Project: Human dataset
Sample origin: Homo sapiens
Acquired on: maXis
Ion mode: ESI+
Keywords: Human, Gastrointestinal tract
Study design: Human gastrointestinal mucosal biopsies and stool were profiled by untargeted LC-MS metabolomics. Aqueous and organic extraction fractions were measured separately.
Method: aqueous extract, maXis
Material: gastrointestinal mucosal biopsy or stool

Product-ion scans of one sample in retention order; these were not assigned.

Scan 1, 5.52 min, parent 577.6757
102.0677 273
117.0926 71
124.0802 311
131.0612 65
133.0858 999
134.0880 110
135.0903 41
137.0623 59
144.0759 176
146.0926 162
155.0976 171
159.1000 48
166.0889 180
168.1084 46
174.0707 41
175.0960 62
177.1114 690
178.1132 57
188.1019 113
196.0819 44
199.1204 121
210.1128 87
221.1386 135
254.1371 46
265.1631 41
288.1464 42
331.1696 71
481.2597 41

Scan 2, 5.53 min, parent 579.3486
89.0606 40
102.0674 369
103.0709 44
113.0589 42
115.0744 75
124.0801 359
131.0670 44
133.0851 999
134.0895 74
144.0775 65
146.0935 262
155.0986 141
159.0984 44
166.0899 74
168.1061 65
175.0929 62
177.1122 443
178.1145 72
188.1019 42
221.1359 70
437.2324 42
481.2621 43

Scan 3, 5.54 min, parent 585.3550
102.0673 242
111.0733 48
124.0800 220
131.0696 76
133.0860 999
134.0889 66
137.0604 43
144.0769 365
146.0924 170
155.0987 156
166.0903 143
168.1059 69
177.1115 544
178.1112 65
188.0998 52
199.1248 62
219.1194 50
221.1362 168
232.1297 47
243.1199 47
287.1426 72
331.1699 55
393.2075 78
437.2324 122
479.2438 44
481.2617 96
525.2888 48
569.3156 52

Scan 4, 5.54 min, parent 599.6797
102.0680 142
124.0811 107
133.0862 999
134.0878 90
144.0762 700
146.0911 134
155.0995 90
160.0468 120
166.0886 486
177.1109 850
178.1157 100
188.1022 215
199.0901 150
210.1147 175
218.0986 88
221.1359 294
254.1436 100
276.1508 102
331.1727 105
375.1982 107
393.2067 98
419.2252 98
525.2883 144
569.3113 101

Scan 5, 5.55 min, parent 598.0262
102.0667 183
117.0913 68
124.0803 120
133.0848 999
137.0621 115
144.0760 527
146.0923 147
147.0392 68
155.0987 155
160.0456 72
166.0897 326
168.1073 90
175.0944 67
177.1110 573
178.1136 57
188.1023 159
196.0823 61
199.0933 69
210.1144 144
221.1390 291
232.1306 55
254.1433 94
265.1605 111
437.2304 93
463.2543 69
481.2618 57
525.2822 60

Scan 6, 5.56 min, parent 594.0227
102.0675 542
111.0738 98
115.0785 72
117.0910 55
124.0800 341
131.0686 130
133.0855 999
133.1182 41
134.0893 120
144.0758 169
146.0933 316
155.0974 196
159.1019 67
161.1188 75
166.0889 129
168.1035 46
175.0925 79
177.1118 568
178.1187 51
199.0938 53
204.0748 46
221.1369 183
463.2411 48
471.2562 46
569.3031 40

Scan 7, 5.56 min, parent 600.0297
102.0680 296
111.0739 69
124.0800 380
131.0718 110
133.0856 999
134.0899 56
144.0758 501
146.0928 331
155.0974 148
166.0896 269
168.1035 113
175.0954 97
177.1116 598
178.1162 58
188.1024 139
199.1213 58
210.1140 55
221.1394 261
309.1907 108
331.1703 61
349.1864 67
393.2099 61
437.2328 65
463.2520 51
481.2650 50
525.2855 60
569.3105 71
573.3233 51

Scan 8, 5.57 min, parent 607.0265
102.0671 179
111.0719 57
124.0808 212
133.0853 999
134.0922 59
137.0599 61
144.0764 517
146.0930 128
153.0820 60
155.0965 200
166.0879 270
175.0959 70
177.1121 868
188.1016 215
196.0832 81
199.0925 81
210.1149 90
219.1197 66
221.1364 198
243.1180 77
332.1694 74
349.1815 58
393.2036 88
437.2283 72
523.2684 67
525.2806 63
526.2920 92
569.3143 90

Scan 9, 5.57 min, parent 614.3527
102.0667 270
113.0599 147
131.0665 139
133.0854 999
137.0594 95
138.0332 159
144.0751 937
146.0935 119
155.0977 292
166.0885 400
168.1057 100
177.1106 888
178.1153 125
188.1028 154
196.0837 118
199.0886 134
210.1170 141
221.1389 241
232.1274 204
243.1195 101
419.2225 99
449.2313 124
569.3121 113

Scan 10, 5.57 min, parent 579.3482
89.0590 120
102.0653 500
124.0813 936
131.0703 146
133.0853 999
146.9905 124
152.0631 149
158.9662 122
165.0789 136
166.0881 256
177.1140 328
178.0583 136
178.1140 226
179.1209 132
195.1302 120
199.0902 124
201.1147 126
221.1438 177
223.1566 134
231.0315 130
237.1106 130
295.1908 132
318.3492 120
359.2465 128
380.1235 126
382.2113 145
443.1774 134
531.2831 128

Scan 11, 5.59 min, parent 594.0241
102.0672 336
111.0752 54
113.0538 57
115.0721 57
124.0808 294
129.1018 61
133.0848 999
144.0754 157
146.0926 213
147.0603 56
152.0557 69
155.0983 222
168.1077 57
177.1120 309
187.1064 53
199.0704 62
210.1095 98
219.1200 70
221.1371 110
225.1057 59
240.1165 53
285.1715 66
316.1610 59
351.1880 77
372.2354 54
416.7437 54
437.2342 70
515.7921 68

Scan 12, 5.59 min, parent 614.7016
102.0678 366
113.0594 97
124.0798 319
133.0855 999
134.0894 83
137.0615 73
144.0756 298
155.0983 161
160.0438 76
166.0892 336
168.1020 71
175.0948 168
177.1111 767
178.1127 124
188.1040 188
221.1386 212
254.1392 66
265.1662 99
276.1639 77
287.1409 94
305.1551 81
309.1934 66
331.1660 71
393.2076 94
481.2641 72
507.2752 70
525.2783 66
569.3128 79

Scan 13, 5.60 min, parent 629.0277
102.0698 248
124.0810 125
131.0692 173
133.0855 918
144.0767 801
146.0927 190
155.0978 142
160.0454 221
166.0889 876
175.0950 223
177.1119 999
188.1026 599
210.1177 388
221.1394 155
232.1281 172
243.1197 132
287.1447 188
393.2081 149
479.2426 151

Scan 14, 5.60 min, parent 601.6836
102.0675 512
110.0695 195
124.0813 328
133.0866 716
134.0887 300
146.0912 399
155.0972 377
157.0846 256
166.0905 223
168.1044 352
177.1131 999
178.1140 253
195.2523 195
199.1198 204
221.1342 407
225.0908 245
233.1299 220
263.0604 195
287.1465 259
305.0111 209
333.1579 193
334.8762 184
396.6537 209
421.1744 195
465.5386 195
525.2899 217
581.1840 190
599.6483 231

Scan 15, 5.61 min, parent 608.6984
102.0663 716
111.0725 167
120.0459 96
124.0790 559
131.0701 163
133.0859 999
144.0778 106
146.0932 353
147.0964 95
155.0988 284
159.0981 180
161.1165 189
166.0884 165
168.1035 92
177.1116 859
178.1137 104
184.0721 96
187.1416 103
188.1006 175
193.1137 119
195.0994 113
217.0911 155
219.1227 96
221.1349 168
238.1153 111
254.1458 96
372.2121 94
458.2545 129

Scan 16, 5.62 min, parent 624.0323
477.9874 48
540.0041 108
622.0282 999

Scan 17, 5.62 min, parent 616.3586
102.0666 509
113.0573 132
124.0816 197
133.0841 999
134.0885 309
144.0749 516
146.0936 233
155.1003 154
157.1169 118
159.0924 171
166.0608 144
177.1112 642
193.1027 189
205.0689 129
212.1050 123
221.1377 132
227.1625 127
239.1470 206
243.1117 122
271.1851 120
454.6956 122
477.9893 118
502.3151 118
515.0561 129
525.3033 178
535.3081 146
540.0018 122
569.3196 134

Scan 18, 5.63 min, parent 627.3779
102.0671 310
110.0755 118
117.0886 70
124.0819 471
133.0855 999
134.0910 171
135.1035 92
144.0751 228
146.0925 201
155.0987 269
157.0820 101
166.0911 104
168.1042 155
175.0985 159
177.1107 667
178.1154 88
179.1137 97
188.1039 175
203.1265 96
221.1376 198
351.9592 78
393.2046 166
434.9939 82
479.9900 92
480.9994 89
542.0071 75
624.0309 604
625.0367 161

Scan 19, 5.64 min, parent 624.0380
477.9875 46
540.0044 114
622.0287 999

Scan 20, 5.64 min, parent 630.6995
90.0635 73
94.0088 61
102.0670 358
111.0701 70
115.0784 98
122.0624 74
124.0806 178
133.0858 564
138.1270 65
144.0764 379
146.0933 147
159.0928 70
166.0874 136
175.0970 88
177.1103 999
188.0988 118
201.1539 82
221.1376 133
227.1082 68
263.1441 73
265.1622 158
319.7158 67
341.2021 64
437.2389 82
480.8313 64
569.3364 65
615.2662 81
629.0096 102

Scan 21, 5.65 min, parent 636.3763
89.0603 73
102.0668 275
111.0745 65
115.0741 66
124.0802 366
127.0200 62
132.0718 63
133.0850 999
134.0914 132
144.0759 173
146.0712 61
146.0928 224
147.0964 68
155.0971 218
157.0895 67
161.1139 63
166.0886 189
168.1061 161
177.1113 519
188.0986 99
199.1232 175
201.1145 78
210.1171 65
221.1354 226
265.1625 62
331.1690 65
349.1792 74
391.1855 62

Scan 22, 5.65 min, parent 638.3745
102.0679 475
117.0399 51
117.0888 104
124.0796 192
129.1019 54
131.0684 76
133.0857 999
134.0891 70
139.0536 52
144.0793 139
146.0940 186
147.0410 49
155.0980 188
166.0892 68
174.0689 76
175.0998 108
177.1118 748
178.1106 60
188.1017 92
204.0824 51
221.1354 102
221.8755 56
243.1216 73
266.1352 52
347.1737 56
369.8918 59
569.3044 51
602.0195 200

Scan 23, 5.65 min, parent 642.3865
102.0671 477
113.0563 202
124.0181 141
124.0807 752
133.0846 927
138.0336 139
144.0762 416
152.0605 161
155.0981 587
156.0970 139
160.0481 177
166.0898 540
168.1022 154
175.0962 137
177.1122 999
181.1295 134
195.1189 132
203.0784 137
221.1368 354
239.0887 148
317.2185 141
349.1805 159
372.1585 128
375.1632 168
393.2002 172
435.2222 130
479.2420 190
602.0201 473

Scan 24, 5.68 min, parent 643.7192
120.0790 211
124.0835 170
129.1009 249
130.0687 137
133.0842 999
138.0305 125
144.0763 432
146.0898 314
156.0766 123
157.0640 193
159.0866 135
166.0858 211
168.1088 255
177.1134 480
188.1002 210
194.1143 125
199.1241 135
215.1309 186
217.1421 125
232.1284 247
307.0266 125
331.2074 125
391.0662 146
415.9388 137
450.0140 125
525.2758 150
602.0173 302
611.3799 130

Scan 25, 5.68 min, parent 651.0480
87.0480 85
102.0675 398
110.0694 114
111.0685 91
115.0737 91
117.0928 127
120.0797 167
124.0814 791
130.0392 95
133.0844 999
134.0875 141
136.0771 122
146.0912 200
155.0980 352
157.0978 100
168.1039 90
174.0749 140
177.1104 502
195.1184 85
221.1356 125
262.1810 90
360.9271 91
365.1899 120
479.2563 111
524.8011 89
525.2773 97
600.8682 94
622.0192 89

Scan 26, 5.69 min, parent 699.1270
110.0705 999
120.0796 823
128.1056 256
129.1012 251
136.0735 233
141.1013 386
159.1119 234
169.0949 395
173.1266 569
181.1068 212
183.1113 186
187.1419 438
201.1218 610
209.1001 468
251.1475 302
280.1373 430
296.1984 232
298.1347 250
322.1829 253
365.2271 274
393.2206 585
417.2044 212
445.2059 272
476.2607 217
494.2662 200
506.3028 360
565.3429 210
607.3497 329

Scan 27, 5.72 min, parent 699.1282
110.0710 912
120.0807 999
128.1062 348
129.1006 470
133.0851 463
136.0784 314
141.1022 330
169.0967 617
173.1278 855
181.1072 547
183.1135 254
185.1283 337
187.1437 711
201.1244 665
205.1183 275
209.1035 664
215.1387 342
249.1202 340
251.1518 416
280.1389 636
298.1390 410
322.1861 261
365.2283 471
393.2233 309
466.2756 320
476.2597 290
494.2641 309
506.3078 677

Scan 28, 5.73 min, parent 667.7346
102.0673 74
124.0801 84
129.0999 129
133.0852 120
133.1064 42
136.0776 53
144.0745 58
155.1008 66
169.1423 44
177.1118 67
188.1017 92
197.1232 40
210.1148 40
227.1113 71
240.1318 43
280.1420 47
291.9964 42
325.8871 44
350.1643 74
374.0265 43
427.2135 44
540.0073 67
619.3309 44
620.7561 43
622.0284 999
623.0286 192
624.0286 47
648.8914 41

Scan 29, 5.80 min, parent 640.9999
102.0588 148
136.0766 129
170.1329 129
181.1115 142
181.1324 139
185.0890 174
204.1308 135
207.1123 186
213.1574 140
249.1321 235
255.1543 139
289.1260 148
308.1749 150
314.1532 148
328.1498 156
395.9930 160
412.9987 133
464.9342 133
517.9927 166
530.4586 131
540.0067 142
556.3169 142
582.0123 188
587.8063 131
602.0161 999
620.9637 295
635.8435 142
640.9912 154

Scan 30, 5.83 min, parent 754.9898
102.0578 307
110.0687 295
120.0803 444
129.1019 999
130.0633 201
134.0874 256
159.0841 314
173.0558 256
181.0948 196
186.1232 310
187.1453 207
197.0967 199
213.0834 263
231.1173 220
232.1415 184
258.1029 250
286.1363 181
298.1185 181
315.1664 181
316.0938 179
371.7063 177
395.1805 207
462.2243 192
514.5784 196
602.0264 393
621.3170 265
734.4117 186
742.4113 224

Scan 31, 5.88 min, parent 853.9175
102.0567 189
104.0544 166
120.0807 259
129.1012 999
136.0759 340
137.0773 257
138.0798 303
171.1486 252
172.1168 248
185.0887 163
187.0855 175
199.1443 380
200.1423 212
201.1541 210
213.1564 196
216.1001 194
217.1350 187
226.1168 171
229.1205 233
250.1590 200
253.1156 198
300.1152 203
372.1855 157
622.3870 189
663.2593 175
672.8089 397
754.3657 268
754.8630 236

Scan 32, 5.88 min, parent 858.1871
104.0510 445
110.0711 429
120.0820 839
129.1026 589
130.1033 417
136.0743 999
141.0651 291
157.1038 289
167.1154 266
169.0966 314
185.0911 307
185.1624 497
213.1579 532
217.1350 417
226.1171 387
226.1545 332
230.1087 529
235.1432 371
243.1473 298
256.1389 289
258.0976 282
292.0789 316
305.0996 328
312.2250 426
329.1445 341
369.1537 321
431.1340 296
465.1201 355

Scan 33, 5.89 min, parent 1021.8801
102.0561 261
120.0821 195
129.1004 172
143.1187 156
155.0807 227
173.0906 457
183.0759 515
185.0938 156
201.0860 999
203.0997 190
213.0856 190
231.1018 195
244.0923 242
258.1445 162
284.1232 494
302.1304 228
310.1312 155
330.1286 766
331.1319 183
395.1588 170
413.1658 891
414.1680 298
431.1758 481
443.1716 157
484.2018 780
503.2122 165
589.2449 157
628.2512 218

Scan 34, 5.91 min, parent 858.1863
98.0593 235
101.0731 238
104.0541 299
120.0808 999
121.0814 260
129.1017 798
130.1058 251
131.0777 316
136.0753 524
137.0778 325
157.0965 478
159.0897 309
166.0851 604
169.1346 254
183.1474 398
185.0914 242
193.1332 249
197.1273 300
207.0612 254
226.1182 386
230.1116 343
235.1162 320
237.1310 251
240.1303 265
305.0994 405
357.1715 270
431.1398 347
465.1310 414

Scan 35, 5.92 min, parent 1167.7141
110.0698 139
155.0801 140
171.1090 222
173.0911 292
183.0757 366
201.0854 688
231.0927 161
238.1205 171
256.1278 155
258.1066 203
284.1235 382
302.1324 230
303.1392 168
330.1312 530
331.1358 224
343.1549 147
355.1610 162
395.1512 143
413.1648 483
431.1757 610
432.1785 266
484.2038 999
485.2093 191
502.2126 346
503.2144 162
571.2362 163
589.2411 269
628.2504 354

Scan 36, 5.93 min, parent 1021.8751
102.0542 131
127.0850 190
129.1005 117
145.0975 125
155.0808 174
173.0936 204
183.0764 442
201.0874 613
213.0873 153
217.0799 121
238.1189 206
244.0901 208
258.1039 113
272.1212 163
284.1221 241
330.1285 634
413.1644 644
414.1678 149
426.1992 178
431.1750 409
432.1803 135
443.1788 190
456.2043 121
484.2018 999
485.2052 227
502.2138 142
571.2315 156
628.2531 133

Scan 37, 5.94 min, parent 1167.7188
173.0879 147
183.0746 548
201.0868 591
203.0973 140
213.0889 135
243.1455 125
260.1187 128
266.1111 197
284.1230 336
302.1345 129
330.1281 679
331.1285 184
385.1730 145
395.1534 125
413.1647 776
414.1731 297
431.1766 391
432.1823 220
444.1947 112
472.1971 120
484.2017 999
485.2026 286
502.2101 473
589.2442 256
611.2401 121
628.2578 296
857.4140 117
897.4485 125

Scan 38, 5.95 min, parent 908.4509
110.0723 247
115.0842 210
120.0821 221
129.0660 228
129.1025 251
136.0748 320
143.1181 288
159.1116 236
167.0844 204
171.1105 241
173.0922 267
183.0749 251
187.1495 215
201.0858 999
201.1255 241
202.0875 327
212.1009 269
213.0868 301
227.0616 238
244.0930 252
302.1326 336
329.1440 279
330.1280 548
413.2008 243
431.1751 371
484.2023 267
502.2083 208
799.3896 214

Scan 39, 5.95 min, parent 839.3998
110.0719 177
120.0792 999
129.1015 868
136.0755 329
159.0941 160
169.1335 175
173.0961 160
173.1223 158
200.1421 190
214.1181 265
229.1147 202
231.1144 280
235.1038 178
239.1165 184
240.1330 200
245.0957 329
259.0875 158
277.1194 178
304.1582 178
311.1726 237
321.1642 166
344.1650 311
413.1768 186
501.3137 166
542.2205 226
619.8259 195
622.0384 164
622.3043 167

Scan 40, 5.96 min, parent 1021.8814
129.1012 428
155.0807 297
173.0933 205
183.0773 448
184.0772 261
201.0867 999
213.0875 210
256.1311 200
272.1242 191
284.1217 353
302.1281 334
310.1410 180
312.1174 271
330.1278 461
387.1525 215
395.1592 308
413.1648 548
414.1699 171
431.1746 539
432.1725 273
444.2157 193
484.2021 729
485.2038 282
502.2154 186
503.2189 180
589.2460 218
622.0306 199
628.2462 227

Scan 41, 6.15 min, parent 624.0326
477.9866 52
540.0044 130
558.0148 48
622.0283 999

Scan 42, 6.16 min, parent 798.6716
102.0567 171
104.0542 224
110.0704 359
120.0805 586
129.1012 999
136.0756 650
141.1012 310
157.0962 158
166.0859 182
168.1190 239
169.0939 148
169.1319 201
185.0918 285
196.0662 160
201.0862 232
201.1256 217
215.1419 156
216.0966 231
226.1189 246
230.1098 181
243.1337 203
287.1432 155
305.0963 265
357.1733 151
369.1797 152
370.1418 166
397.6994 155
662.3021 163

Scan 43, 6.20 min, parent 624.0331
477.9866 53
540.0046 124
558.0142 43
622.0286 999

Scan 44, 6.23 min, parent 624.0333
477.9875 58
540.0051 125
558.0137 46
622.0289 999

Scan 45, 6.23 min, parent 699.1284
110.0704 610
120.0835 539
129.1043 345
136.0748 322
142.0654 298
152.8508 200
156.0747 342
157.1366 278
159.0788 254
170.1003 262
181.0974 260
185.1281 241
215.1361 244
230.1499 278
231.1053 200
231.1733 439
251.1431 493
254.1835 189
262.1224 228
280.1400 999
280.1966 285
281.1427 241
298.1380 413
314.1565 223
393.2203 708
397.1248 202
432.0044 210
622.0217 356

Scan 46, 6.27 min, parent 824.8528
65.8976 235
120.0801 825
129.1015 999
132.0836 275
136.0725 573
155.0801 250
171.1142 240
183.1099 396
185.1308 267
200.1395 280
213.0847 262
217.0830 310
239.1071 242
241.0814 230
243.1313 406
258.0912 262
261.1455 298
274.1039 232
281.1642 237
285.1528 235
364.8058 235
421.2150 262
461.2253 288
477.9766 250
494.2708 240
500.3347 230
780.4246 247
795.3721 232

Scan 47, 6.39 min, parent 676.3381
104.0529 561
120.0807 300
129.1019 431
146.0603 139
159.0917 193
188.0696 878
189.0791 139
203.1217 355
205.0961 453
217.0820 728
222.1243 116
242.1846 226
245.0945 999
246.0973 188
249.1225 124
257.1580 141
276.1339 189
316.1656 223
328.1996 114
344.1621 630
364.1493 440
365.1515 119
413.1832 164
431.1970 210
477.2334 116
532.2882 277
533.2878 134
542.2251 174

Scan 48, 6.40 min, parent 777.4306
110.0714 294
120.0801 999
129.1018 425
132.1015 277
136.0770 201
142.0892 193
155.0796 199
159.1083 249
169.0957 225
171.1153 184
173.1270 412
174.1333 256
185.1290 240
197.1245 292
201.1214 503
212.1044 268
215.1407 198
231.1722 207
240.1346 249
242.1467 243
296.1943 238
387.2094 186
456.2813 223
477.2496 288
546.2581 195
670.3531 195
706.4257 391
707.4176 265

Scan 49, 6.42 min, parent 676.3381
104.0531 636
120.0800 228
129.1023 431
146.0586 155
155.1159 161
158.1004 116
159.0912 162
160.0931 108
188.0701 999
189.0843 214
200.1067 115
203.1203 190
205.0955 485
217.0804 450
233.1608 130
242.1850 148
245.0943 921
246.0983 181
276.1313 163
316.1660 221
317.1697 123
344.1609 387
364.1475 217
365.1534 112
413.1841 166
477.2310 153
532.2859 142
560.2367 124

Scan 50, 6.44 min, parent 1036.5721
104.0555 194
110.0711 533
120.0797 999
129.1006 252
130.0657 196
136.0744 225
141.1034 180
153.1001 474
159.0900 426
167.0794 212
169.0966 284
201.1025 410
201.1216 201
209.1023 188
217.0805 349
226.0822 185
228.1275 199
229.1002 533
230.1075 175
237.1258 453
261.1590 198
270.1021 194
286.1044 181
341.1433 332
358.1668 206
376.1691 371
377.1714 212
624.3325 198

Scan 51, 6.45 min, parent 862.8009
104.0513 613
119.0500 318
120.0811 933
121.0850 307
129.1035 736
130.1064 304
136.0737 999
166.0849 400
167.0787 378
171.1100 410
185.0939 326
187.0782 307
187.1091 301
197.1262 293
226.1199 318
228.1362 296
230.1106 484
240.0949 413
252.1327 350
253.0865 287
258.1046 296
286.1495 378
339.1633 312
465.1213 416
485.2360 323
548.2866 337
657.3589 356
785.9377 340
